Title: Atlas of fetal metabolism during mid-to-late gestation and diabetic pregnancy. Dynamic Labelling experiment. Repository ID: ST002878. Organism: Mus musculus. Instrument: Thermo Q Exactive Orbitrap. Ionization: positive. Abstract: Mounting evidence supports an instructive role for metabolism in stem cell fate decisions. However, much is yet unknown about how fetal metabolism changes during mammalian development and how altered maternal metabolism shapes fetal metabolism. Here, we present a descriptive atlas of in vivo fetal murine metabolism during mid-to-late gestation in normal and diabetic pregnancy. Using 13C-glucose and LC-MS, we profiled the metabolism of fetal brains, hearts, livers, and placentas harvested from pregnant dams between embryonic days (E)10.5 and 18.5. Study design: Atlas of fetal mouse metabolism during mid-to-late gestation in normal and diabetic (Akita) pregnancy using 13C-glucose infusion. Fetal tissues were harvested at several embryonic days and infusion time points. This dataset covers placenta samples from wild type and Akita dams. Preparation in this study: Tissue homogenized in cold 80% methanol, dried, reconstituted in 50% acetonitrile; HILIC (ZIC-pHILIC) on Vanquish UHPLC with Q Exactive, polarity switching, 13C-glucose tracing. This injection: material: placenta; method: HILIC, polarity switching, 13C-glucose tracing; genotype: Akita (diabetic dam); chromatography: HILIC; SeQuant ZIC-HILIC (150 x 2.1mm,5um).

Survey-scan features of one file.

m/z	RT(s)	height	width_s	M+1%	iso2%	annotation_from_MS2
123.1166	107	4.4e5	15	-	-
177.1633	107	4.4e5	11	-	-
72.0441	107	4.4e5	11	-	-
593.5966	107	4.3e5	11	-	-
179.1789	107	4.0e5	11	-	-
226.1795	107	3.8e5	15	-	-
482.3224	107	3.7e5	11	-	-
780.5501	107	3.7e5	17	49	-
151.1477	107	3.6e5	15	-	-
182.1535	107	3.5e5	11	-	-
191.1789	107	3.2e5	11	-	-
137.1321	107	3.1e5	11	-	-
175.1477	107	3.1e5	11	-	-
139.1113	107	2.9e5	11	-	-
254.2472	107	2.9e5	14	-	-
325.3201	107	2.9e5	11	-	-
167.1426	107	2.8e5	15	-	-
161.1320	107	2.8e5	11	-	-
70.8197	107	2.6e5	11	-	-
205.1946	107	2.5e5	11	-	-
756.5504	107	2.4e5	17	53	-
238.2162	107	2.3e5	11	-	-
119.0854	107	2.1e5	11	-	-
244.1903	107	2.1e5	15	-	-
193.1582	107	2.1e5	17	-	-
100.0759	107	2.0e5	8	-	-
97.0650	107	2.0e5	14	-	-
97.1002	107	2.0e5	11	-	-
209.1894	107	1.8e5	11	-	-
154.1222	107	1.8e5	11	-	-
147.1164	107	1.8e5	11	-	-
270.2415	107	1.8e5	8	-	-
168.1378	107	1.7e5	11	-	-
179.1426	107	1.4e5	15	-	-
151.1114	107	1.3e5	20	-	-
111.1169	107	1.3e5	17	-	-
86.0594	107	1.2e5	11	-	-
189.1633	107	1.1e5	11	-	-
207.1738	107	9.0e4	17	-	-
228.2316	110	3.3e6	11	-	-
200.2004	110	2.0e6	9	-	-
703.5725	110	2.0e6	14	44	13
283.1167	110	8.4e5	11	-	-
509.5028	110	8.1e5	11	-	-
701.5564	110	7.3e5	11	38	-
228.1952	110	5.3e5	17	-	-
401.1582	110	3.2e5	9	-	-
276.2313	110	2.5e5	14	-	-
158.1537	110	2.2e5	14	-	-
95.0858	110	2.0e5	24	-	-
292.2257	110	1.9e5	17	-	-
804.5490	110	1.7e5	23	-	-
137.0957	110	1.4e5	20	-	-
88.0760	110	1.1e5	177	-	-
766.5718	110	1.1e5	17	-	-
754.5358	110	8.3e4	14	-	-
428.3725	113	7.3e5	9	-	-
171.1124	113	7.2e5	40	-	-	C8H15N2O2+
426.3564	113	6.3e5	9	-	-
448.3409	113	5.0e5	9	-	-
568.3380	113	4.2e5	9	-	-
288.2885	113	4.1e5	17	-	-
725.5545	113	1.3e5	12	-	-
212.1640	113	1.2e5	9	-	-
214.1796	113	1.1e5	12	-	-
139.0750	113	8.0e4	9	-	-
496.3382	116	1.9e7	12	26	5	LPC 16:0, C24H50NO7P [M+H]+
524.3695	116	1.0e7	12	29	5	LPC 18:0, C26H54NO7P [M+H]+
112.1121	116	6.3e6	165	-	-	C7H14N+
520.3384	116	2.4e6	12	28	-	LPC 18:2, C26H50NO7P [M+H]+
518.3202	116	2.0e6	9	-	-
522.3542	116	1.8e6	12	-	-
544.3379	116	1.5e6	12	32	-
400.3409	116	1.2e6	12	-	-
546.3516	116	1.1e6	12	-	-
104.1071	116	2.8e5	9	-	-
171.1487	116	2.5e5	30	-	-
186.1485	116	1.7e5	9	-	-
123.0803	116	1.6e5	23	-	-
198.1484	116	1.3e5	9	-	-
184.0730	116	1.2e5	9	-	-
647.4565	116	1.2e5	24	-	-
172.1327	119	9.2e5	12	12	-
372.3097	119	7.0e5	9	-	-
217.1541	119	5.6e5	12	-	-
155.1063	119	4.1e5	15	-	-
120.0807	119	3.8e5	12	-	-
158.1172	119	2.5e5	10	-	-
180.1015	119	2.0e5	9	-	-	C10H14NO2+
173.1168	119	2.0e5	21	-	-
237.1227	119	1.9e5	10	-	-
166.0859	119	1.7e5	10	-	-
204.1225	119	1.3e5	10	-	-
203.1386	122	2.2e6	13	-	-
86.0968	122	3.0e5	13	-	-
233.1489	122	2.2e5	10	-	-
239.1383	122	1.9e5	15	13	-
99.0555	122	1.8e5	10	-	-
295.1643	122	1.2e5	10	-	-
174.1121	122	1.2e5	13	-	-
196.0967	122	9.6e4	10	-	-
152.0703	122	9.4e4	15	-	-
212.0945	126	4.9e6	39	8	4	C7H18NO4S+
234.0764	126	8.0e5	26	7	4
170.1172	126	3.7e5	13	10	16
144.0652	126	2.3e5	10	-	-
201.1593	126	2.1e5	10	-	-
192.1590	126	1.8e5	13	-	-
189.1229	126	1.6e5	10	-	-
300.2886	126	1.5e5	19	-	-
184.1328	126	1.2e5	16	-	-
190.0494	126	1.1e5	13	-	-
128.9533	129	4.8e5	66	-	-
104.0708	129	1.8e5	45	-	-	C4H10NO2+
194.0842	129	1.4e5	45	-	-
258.1691	132	1.1e5	56	15	-
181.0256	138	2.2e5	17	-	-
298.0957	145	3.0e5	23	11	4	5'-methylthioadenosine, C11H15N5O3S [M+H]+
144.9818	145	9.5e4	37	-	-
123.0551	158	1.4e7	17	7	-
124.0522	158	1.1e5	17	7	-
114.0913	162	2.0e5	30	-	-
123.0503	162	9.7e4	13	-	-
123.0598	162	9.6e4	17	-	-
153.0654	168	4.3e5	23	8	-	C7H9N2O2+
79.0216	168	1.0e5	30	-	-
302.1950	175	1.3e5	56	17	-	CAR 8:1;O, C15H27NO5 [M+H]+
134.0267	175	9.3e4	30	5	-
246.1691	178	1.4e6	50	13	1
191.0479	178	1.1e5	40	7	-
220.1173	182	1.9e6	30	9	1	pantothenic acid, C9H17NO5 [M+H]+
141.0655	182	1.9e5	49	-	-
202.1068	182	9.5e4	33	10	-
266.1377	182	8.8e4	36	15	-
232.1536	188	1.3e6	39	12	3	C11H22NO4+
240.1010	188	5.6e5	26	16	47
79.0216	188	9.9e4	39	-	-
202.1796	191	1.0e5	19	11	-
103.0543	201	9.5e4	13	-	-
268.1030	208	2.1e5	26	10	-	C10H14N5O4+
114.0549	208	1.2e5	45	5	-
276.1795	211	5.7e5	49	14	1	CAR 6:0;O, C13H25NO5 [M+H]+
114.0912	211	1.9e5	39	-	-
136.0614	221	3.9e5	22	6	1
319.1387	221	9.6e4	29	16	-
113.1154	227	4.6e5	140	-	-
171.1486	227	3.9e5	13	9	-
95.0857	227	9.8e4	104	-	-	C7H11+
120.0806	230	1.7e7	13	9	-	C8H10N+
166.0857	230	1.3e7	13	10	-	C9H11NO2 [M+H]+
114.0661	230	2.3e6	23	4	-
149.0593	230	3.1e5	13	-	-	C9H9O2+
118.0651	230	3.1e5	13	7	-
210.0495	230	1.3e5	10	-	-
219.0968	230	9.3e4	29	11	-
209.0680	230	8.9e4	13	-	-
230.1378	230	8.6e4	39	17	-
218.1379	233	2.7e6	35	13	2
144.1015	237	9.2e4	13	-	-
158.1240	237	8.7e4	26	-	-
158.1171	240	1.3e7	26	9	-
144.9271	240	2.8e5	143	-	-
138.0545	240	1.5e5	26	9	-
241.1537	240	1.1e5	61	13	-
116.0705	243	5.6e5	13	-	-
318.1897	243	1.4e5	42	16	-
137.0455	250	4.6e6	19	3	-
145.0491	250	5.3e5	13	-	-
175.0012	250	4.4e5	22	7	7
200.1276	250	1.8e5	32	12	-
159.0272	250	1.1e5	19	-	-
289.1745	250	9.6e4	39	14	-
162.0755	253	5.8e6	16	7	1	Glutamic acid gamma methyl ester, C6H11NO4 [M+H]+
130.0497	253	1.4e6	16	6	-
116.0705	253	1.0e6	10	6	-
209.0914	253	3.6e5	16	11	-	Kynurenine, C10H12N2O3 [M+H]+
84.0447	253	2.4e5	16	-	-
132.1016	256	6.5e6	22	7	-
112.0506	256	3.0e5	19	5	-
192.0649	256	2.6e5	16	9	-	C10H10NO3+
178.0857	256	2.1e5	26	12	-	C10H12NO2+
250.0500	259	8.7e5	26	8	8	C7H17KNO4S+
144.0955	259	2.7e5	22	-	-
144.1074	259	2.0e5	22	-	-
144.1063	259	1.4e5	19	-	-
144.1015	262	3.1e7	26	0	-
86.0967	262	2.8e6	22	6	-
262.1639	262	2.7e6	32	12	1	CAR 5:0;O, C12H23NO5 [M+H]+
145.1048	262	2.4e6	26	3	-
256.0958	262	1.2e5	19	16	-
150.0579	266	9.9e5	13	7	-	Methionine, C5H11NO2S [M+H]+
133.0315	266	5.0e5	13	-	-
85.0275	266	1.4e5	13	-	-
145.0988	266	1.3e5	22	-	-
88.0760	266	1.2e5	13	-	-
204.1224	269	7.9e7	25	11	8	C9H18NO4+
186.1118	269	5.1e5	16	-	-
113.1153	269	3.9e5	46	-	-
205.1199	269	2.8e5	22	-	-
76.0761	269	1.3e5	22	-	-
79.0216	269	1.1e5	88	-	-
307.0425	272	9.2e5	12	9	-
145.0490	272	6.0e5	31	9	-
104.0530	272	3.5e5	16	-	-
85.0289	272	2.7e5	22	-	-
85.0277	272	1.6e5	25	-	-
204.1321	275	3.9e5	21	-	-
193.1542	275	2.0e5	12	-	-
269.0870	275	9.0e4	18	-	-
137.0453	278	1.5e6	21	-	-
118.1013	278	3.2e5	12	-	-
261.1798	278	3.2e5	12	-	-
118.1879	278	1.5e5	15	-	-
303.1900	278	1.3e5	12	-	-
118.0899	281	3.9e6	30	4	15
321.2006	281	1.9e6	18	14	9
257.1461	281	1.8e6	24	12	-	C10H22N2NaO4+
491.3029	281	1.8e5	18	-	-
118.0894	284	3.2e6	21	5	74
119.0928	284	1.5e5	33	-	-
235.1644	287	3.8e7	23	10	1
119.0894	287	3.0e7	30	2	1
273.1200	287	5.5e6	23	11	7
118.0820	287	3.4e6	30	-	-
118.0920	287	1.8e6	27	9	33
188.0700	287	1.4e6	15	10	-
140.0677	287	9.1e5	23	-	-
118.0773	287	5.8e5	20	-	-
205.0965	287	5.2e5	15	-	-
507.2771	287	4.0e5	18	-	-
236.1616	287	3.1e5	18	-	-
390.1983	287	2.2e5	18	-	-
178.1221	287	9.3e4	123	-	-
118.0861	290	5.4e8	30	0	-
156.0416	290	7.8e6	23	6	8
119.0833	290	2.1e6	30	5	-
235.1521	290	2.3e5	20	-	-
352.2425	290	1.6e5	18	-	-
118.0815	293	4.1e6	27	-	-
118.0789	293	9.2e5	27	-	-
118.0945	293	6.7e5	21	-	-
114.0913	293	2.3e5	395	-	-
365.2266	293	9.5e4	20	-	-
94.9298	296	8.0e5	21	-	-
118.1048	296	2.1e5	30	-	-
248.1483	299	5.2e6	18	11	-	CAR 4:0;O, C11H21NO5 [M+H]+
112.1121	302	4.7e6	302	-	-	C7H14N+
88.0759	302	8.7e4	9	-	-
78.9561	302	8.3e4	68	-	-
139.0579	305	3.3e5	13	-	-
186.1120	305	1.1e5	16	-	-
275.1590	305	8.2e4	16	-	-
138.0546	308	4.3e6	19	6	-	C7H8NO2+
94.9298	308	1.2e6	13	-	-
166.0858	311	6.7e5	23	9	-	C9H12NO2+
72.0813	311	5.7e5	10	8	-
115.0503	311	4.3e5	16	4	-
133.0605	311	2.5e5	16	5	-
90.0553	311	1.3e5	16	-	-
212.0944	315	2.7e6	58	7	4	C7H18NO4S+
170.0920	315	2.2e6	16	8	1	C7H12N3O2+
124.0868	315	4.2e5	16	6	-	C6H10N3+
148.0964	315	1.4e5	29	5	-	C6H14NO3+
250.0500	318	9.3e5	58	7	7
104.0708	318	9.1e5	17	4	-
112.0507	318	1.8e5	13	4	-
79.0216	318	9.7e4	26	-	-
314.7861	325	1.8e5	29	-	-
298.8123	325	1.4e5	38	-	-
188.1276	325	1.3e5	26	10	-	C9H18NO3+
216.8671	325	9.4e4	36	-	-
176.8748	328	4.2e6	36	1	22
160.9009	328	1.4e6	53	-	-
162.8990	328	2.0e5	53	-	-
232.8409	328	1.4e5	32	-	-
190.0120	328	8.2e4	19	-	-
130.0860	331	1.2e6	16	7	-	C6H12NO2+
176.1277	331	5.5e5	23	8	-
216.1223	331	1.6e5	19	11	-
204.0276	331	1.0e5	16	-	-
182.0806	334	1.6e6	13	10	-	C9H12NO3+
136.0753	334	7.8e5	13	8	-	C8H10NO+
165.0542	334	7.4e5	13	10	-
123.0439	334	3.4e5	10	-	-
113.1154	334	3.1e5	29	-	-
166.0719	334	3.0e5	19	7	-
119.0490	334	2.2e5	13	-	-
234.1327	334	1.7e5	19	11	-
147.0436	334	1.3e5	13	-	-	C9H7O2+
257.9918	334	1.3e5	13	10	-
88.0760	334	9.1e4	33	-	-
116.0705	338	1.3e7	9	-	-
70.0656	338	2.5e5	9	-	-
119.0898	338	2.1e5	23	-	-
192.1224	338	8.2e4	23	-	-
112.8958	344	4.3e6	16	-	-
114.8931	344	2.0e6	16	-	-
116.8907	344	2.2e5	16	-	-
116.0670	344	1.5e5	13	-	-
152.0563	344	1.5e5	32	6	-
118.0774	344	1.4e5	23	-	-
96.9220	344	1.3e5	16	-	-
118.0749	344	1.3e5	19	-	-
186.8276	344	9.8e4	16	-	-
95.0857	344	8.4e4	42	15	-
204.1224	347	8.4e5	10	9	6
70.0656	347	6.3e5	13	7	-
113.1154	347	3.2e5	49	4	-
116.0662	347	1.8e5	19	-	-
116.0748	347	1.8e5	16	-	-
322.0534	347	1.2e5	19	12	-
118.0904	347	1.2e5	10	-	-
116.0739	347	1.2e5	19	-	-
117.0676	347	1.1e5	16	-	-
118.0860	350	1.7e7	13	6	-
160.0964	350	2.1e6	19	7	-	C7H14NO3+
117.0738	350	1.7e6	23	2	4
156.0416	350	1.1e5	13	-	-
158.1172	350	1.0e5	16	-	-
146.0807	354	6.0e5	13	-	-	C6H12NO3+
96.9279	354	3.3e5	34	-	-
175.1070	357	6.6e5	13	-	-
143.0812	357	5.7e5	16	-	-
262.1273	357	2.8e5	16	-	-	CAR 4:1;O2, C11H19NO6 [M+H]+
232.8409	357	2.6e5	25	-	-
174.1481	357	2.0e5	16	-	-
176.8747	360	8.1e6	28	-	-
160.9010	360	2.0e6	31	-	-
178.8728	360	1.7e6	31	-	-
314.7859	360	3.7e5	22	-	-
144.9271	360	1.6e5	22	-	-
190.1433	360	1.5e5	16	-	-
180.8707	360	1.3e5	19	-	-
216.8670	360	1.3e5	19	-	-
370.7518	360	1.1e5	19	-	-
94.9298	363	2.1e6	37	-	-
162.8986	363	2.9e5	28	-	-
298.8123	363	2.6e5	22	-	-
316.7843	363	1.4e5	22	-	-
162.1250	366	6.7e5	21	-	-
162.0968	366	4.8e5	18	-	-
162.0876	366	3.9e5	21	-	-
162.0930	366	2.7e5	21	-	-
162.0809	366	1.8e5	24	-	-
161.9472	366	1.5e5	22	-	-
79.0216	366	1.2e5	105	-	-
78.9561	366	9.4e4	37	-	-
85.0280	366	9.4e4	21	-	-
162.1119	369	7.1e8	21	8	1
163.1093	369	2.6e6	21	6	-
102.0915	369	1.2e6	24	8	-	C5H12NO+
103.0391	369	7.9e5	21	-	-
160.1252	369	4.9e5	18	-	-
85.0260	369	1.3e5	24	-	-
136.0214	369	8.4e4	49	-	-
162.1190	372	5.0e6	24	6	79
162.1031	372	2.0e6	24	-	-
323.2163	372	1.7e6	18	19	-	C14H31N2O6+
162.1230	372	8.8e5	21	-	-
321.2370	372	8.1e5	12	-	-
162.0904	372	7.2e5	15	-	-
274.0911	372	7.1e5	15	-	-	C11H16NO7+
348.0676	372	6.7e5	15	-	-
200.0677	372	5.5e5	18	-	-
160.1388	372	5.3e5	18	-	-
310.1116	372	5.1e5	18	-	-	C11H20NO9+
292.1015	372	4.8e5	12	-	-
386.0231	372	3.3e5	12	-	-
85.0250	372	1.2e5	21	-	-
279.1903	372	1.0e5	15	-	-
160.1330	375	9.4e7	20	9	1
161.1296	375	3.4e5	20	-	-
101.0598	375	2.0e5	17	-	-
146.1172	378	1.3e7	17	8	-	C7H16NO2+
120.0654	378	3.2e6	14	3	-
102.0551	378	1.1e6	11	-	-
144.1017	378	6.8e5	11	-	-
160.1263	378	6.1e5	11	-	-
74.0605	378	4.9e5	14	-	-
257.8991	378	4.2e5	14	-	-
126.0218	381	4.6e7	14	2	4
201.9331	381	5.3e6	14	2	14
163.9771	381	3.7e6	14	-	-
251.0357	381	2.1e6	11	-	-
364.9029	381	1.5e6	14	-	-
185.9592	381	1.1e6	14	-	-
414.0055	381	6.8e5	8	-	-
451.9613	381	5.9e5	8	-	-
288.9914	381	5.5e5	8	-	-
326.9470	381	3.7e5	8	-	-
348.9288	381	3.4e5	14	-	-
241.9255	381	1.4e5	18	-	-
310.9728	381	9.4e4	12	-	-
95.0858	381	8.6e4	340	-	-	C7H11+
250.0501	383	5.2e6	12	7	7	C7H17KNO4S+
148.0035	383	8.6e5	14	-	-
366.9001	383	4.3e5	12	-	-
167.0478	383	3.7e5	12	-	-
413.0198	383	3.5e5	12	-	-
127.0211	383	3.4e5	12	-	-
